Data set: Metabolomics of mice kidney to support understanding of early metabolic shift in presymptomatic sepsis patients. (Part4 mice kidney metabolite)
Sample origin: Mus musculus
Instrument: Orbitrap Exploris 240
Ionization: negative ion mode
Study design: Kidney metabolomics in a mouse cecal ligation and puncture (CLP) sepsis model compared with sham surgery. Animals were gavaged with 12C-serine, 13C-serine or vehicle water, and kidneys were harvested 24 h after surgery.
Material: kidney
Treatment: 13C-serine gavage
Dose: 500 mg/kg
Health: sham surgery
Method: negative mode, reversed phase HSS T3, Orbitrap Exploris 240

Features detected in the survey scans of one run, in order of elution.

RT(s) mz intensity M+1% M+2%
770 223.901 1.2e5 - -
771 355.849 3.9e4 - -
773 305.870 4.0e4 - -
773 157.863 3.9e4 - -
775 210.867 4.7e4 - -
775 582.881 4.5e4 - -
775 302.874 4.5e4 - -
775 186.853 4.3e4 - -
775 232.840 3.8e4 - -
776 133.907 1.9e5 - -
776 223.902 1.2e5 - -
776 297.864 6.3e4 - -
776 229.862 4.7e4 - -
776 215.934 4.6e4 - -
776 793.690 4.2e4 - -
776 500.784 3.9e4 - -
777 312.836 1.1e5 - -
777 120.908 5.2e4 - -
777 227.796 5.2e4 - -
777 199.900 5.0e4 - -
777 160.893 3.9e4 - -
778 191.932 5.0e4 - -
778 451.808 3.8e4 - -
778 349.867 3.7e4 - -
779 219.845 4.8e4 - -
779 657.749 4.2e4 - -
779 479.138 4.1e4 - -
780 455.138 8.2e4 - -
781 102.932 2.7e5 - -
781 183.856 2.6e5 - -
781 474.192 1.8e5 20 -
781 158.939 1.4e5 - -
781 312.836 1.2e5 - -
781 174.926 1.2e5 - -
781 199.851 9.3e4 - -
781 660.709 9.0e4 - -
781 131.935 6.4e4 - -
781 597.790 5.7e4 - -
781 385.163 5.1e4 - -
781 490.112 4.2e4 - -
781 89.941 4.1e4 - -
781 342.825 3.9e4 - -
781 464.164 2.5e5 23 36
781 536.165 6.6e4 - -
781 429.267 6.0e4 - -
781 189.858 4.4e4 - -
781 492.108 4.2e4 - -
781 526.137 4.1e4 - -
781 672.780 3.9e4 - -
782 456.132 2.2e5 25 17
782 477.141 1.1e5 24 -
782 487.170 7.5e4 - -
782 766.053 7.2e4 - -
782 216.883 4.1e4 - -
784 304.915 6.8e4 - -
784 151.884 4.6e4 - -
784 346.863 4.1e4 - -
784 84.991 3.8e4 - -
784 591.762 3.7e4 - -
785 778.710 3.8e4 - -
786 223.902 1.4e5 - -
786 425.170 4.5e4 - -
787 312.172 4.5e4 - -
787 251.938 4.0e4 - -
787 289.895 3.7e4 - -
789 624.755 3.7e4 - -
789 209.919 3.7e4 - -
790 173.876 4.5e4 - -
790 738.767 4.1e4 - -
790 468.816 3.8e4 - -
791 248.922 3.9e4 - -
792 515.823 1.0e5 - -
792 673.742 5.3e4 - -
792 550.799 4.6e4 - -
792 402.867 3.9e4 - -
792 583.811 3.9e4 - -
792 212.911 3.1e5 - -
792 132.923 2.8e5 - -
792 198.864 1.4e5 - -
792 199.851 1.3e5 - -
792 230.869 1.1e5 - -
792 259.872 1.1e5 - -
792 225.799 1.1e5 - -
792 229.862 8.2e4 - -
792 500.785 7.7e4 - -
792 660.709 5.9e4 - -
792 455.802 5.4e4 - -
792 130.940 5.2e4 - -
792 227.796 5.1e4 - -
792 124.891 5.1e4 - -
792 597.790 5.0e4 - -
792 99.962 4.0e4 - -
792 231.871 4.0e4 - -
792 251.852 3.8e4 - -
792 519.778 3.7e4 - -
793 115.957 5.1e4 - -
794 418.846 4.8e4 - -
794 302.874 4.4e4 - -
794 413.195 3.8e4 - -
795 436.132 4.0e4 - -
